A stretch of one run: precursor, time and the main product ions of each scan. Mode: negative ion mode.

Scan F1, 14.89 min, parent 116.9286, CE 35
```text
73.0291, 10
99.9254, 100
116.9281, 87
```

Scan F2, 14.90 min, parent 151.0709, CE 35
```text
82.0294, 4
86.0509, 34
88.0666, 100
106.0771, 92
107.0498, 4
109.0403, 5
123.0558, 4
133.0596, 3
151.0702, 34
```

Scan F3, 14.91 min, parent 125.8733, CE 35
```text
50.7148, 100
51.4230, 55
64.7879, 53
66.1646, 62
67.3494, 64
73.9389, 48
78.1734, 47
82.3930, 55
89.7300, 49
89.8685, 49
89.9423, 52
91.1765, 51
96.7563, 53
```

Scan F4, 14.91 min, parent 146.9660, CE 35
```text
50.2541, 79
66.9536, 81
67.7834, 85
72.0148, 83
78.2094, 78
107.0451, 100
```

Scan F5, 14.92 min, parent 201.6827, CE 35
```text
60.0462, 100
78.0404, 76
87.0880, 70
184.1406, 99
```

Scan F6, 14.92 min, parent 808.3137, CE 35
```text
94.0891, 40
176.1863, 77
184.0755, 71
298.1456, 100
352.4280, 77
630.3087, 99
666.7813, 98
```

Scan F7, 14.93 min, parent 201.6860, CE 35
```text
52.7320, 46
54.5461, 46
63.1343, 43
77.7451, 45
95.4629, 42
104.6224, 45
107.7938, 46
128.2693, 43
130.0807, 41
148.3982, 46
154.4807, 44
162.9332, 48
178.2888, 100
178.2969, 81
```

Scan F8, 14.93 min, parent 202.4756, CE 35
```text
60.4336, 37
63.7363, 38
67.3427, 45
68.8931, 40
73.7487, 38
76.1236, 39
97.4047, 42
112.9842, 44
118.1344, 39
149.6238, 100
149.6294, 90
170.3397, 47
178.2916, 96
```

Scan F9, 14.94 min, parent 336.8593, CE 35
```text
70.3125, 37
73.3361, 36
82.8234, 39
99.5456, 36
117.4978, 39
118.4984, 35
131.5498, 37
171.4758, 37
178.2876, 100
178.2975, 89
185.2852, 37
192.8952, 39
242.6434, 36
331.1552, 38
```

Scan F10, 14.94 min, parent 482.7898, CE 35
```text
72.0999, 80
75.0942, 89
77.9690, 80
159.0837, 89
284.1663, 99
412.7115, 100
478.3334, 90
```

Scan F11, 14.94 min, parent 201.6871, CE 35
```text
58.6497, 30
67.8872, 37
69.5650, 32
83.6843, 30
90.8673, 28
112.4170, 28
120.3082, 31
124.6421, 32
178.2900, 100
```

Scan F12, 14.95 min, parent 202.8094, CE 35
```text
59.0426, 83
60.0171, 85
65.0421, 86
70.0444, 91
115.8850, 100
123.8491, 91
```

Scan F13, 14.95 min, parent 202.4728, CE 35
```text
59.0796, 92
61.9953, 94
80.9929, 90
97.9602, 100
199.7971, 99
```

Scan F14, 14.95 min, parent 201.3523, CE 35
```text
59.0041, 89
65.8944, 92
105.9808, 89
164.1524, 100
```

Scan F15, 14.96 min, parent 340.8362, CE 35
```text
79.9632, 83
100.9808, 92
120.1452, 88
151.0218, 90
157.0680, 91
306.1476, 100
```

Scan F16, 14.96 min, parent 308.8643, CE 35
```text
75.9216, 91
79.9868, 100
100.0351, 80
```

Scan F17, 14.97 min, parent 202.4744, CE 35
```text
55.8933, 80
73.9248, 76
94.8950, 100
151.9934, 73
```

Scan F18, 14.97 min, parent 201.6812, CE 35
```text
60.0534, 97
64.0750, 79
73.9046, 85
77.8749, 87
173.1486, 100
178.8898, 83
```

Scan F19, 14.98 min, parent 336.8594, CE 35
```text
102.8619, 88
137.8505, 89
185.0241, 94
312.3872, 100
320.0877, 96
```

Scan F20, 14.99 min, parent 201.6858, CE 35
```text
53.7322, 24
64.5430, 22
104.7193, 24
149.5856, 28
149.6104, 46
149.6167, 71
149.6232, 92
149.6304, 100
149.6369, 66
149.6436, 50
149.6501, 30
158.9492, 21
178.2906, 48
183.4106, 22
```

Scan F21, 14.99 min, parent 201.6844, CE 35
```text
56.3249, 7
58.7418, 7
63.8620, 8
82.8670, 7
98.4763, 6
103.8659, 7
137.6260, 6
147.2279, 7
166.3983, 8
169.7523, 6
178.2923, 100
```

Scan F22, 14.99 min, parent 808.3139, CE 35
```text
203.2105, 66
206.2091, 62
227.1324, 63
260.8550, 63
267.7333, 61
281.7352, 68
299.1431, 63
307.8974, 64
451.2255, 73
502.3905, 72
530.9240, 73
563.3130, 77
684.1661, 100
703.3627, 72
```

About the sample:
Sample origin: Homo sapiens
MS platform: Thermo Orbitrap Fusion Lumos Tribrid
Preparation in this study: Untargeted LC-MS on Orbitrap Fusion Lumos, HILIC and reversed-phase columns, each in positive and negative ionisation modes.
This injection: clinical group: leukemia; material: pre-infusion CD19 CAR-T cells; method: reversed-phase negative mode; sample source: CAR-T cells; outcome: Short term responders
Data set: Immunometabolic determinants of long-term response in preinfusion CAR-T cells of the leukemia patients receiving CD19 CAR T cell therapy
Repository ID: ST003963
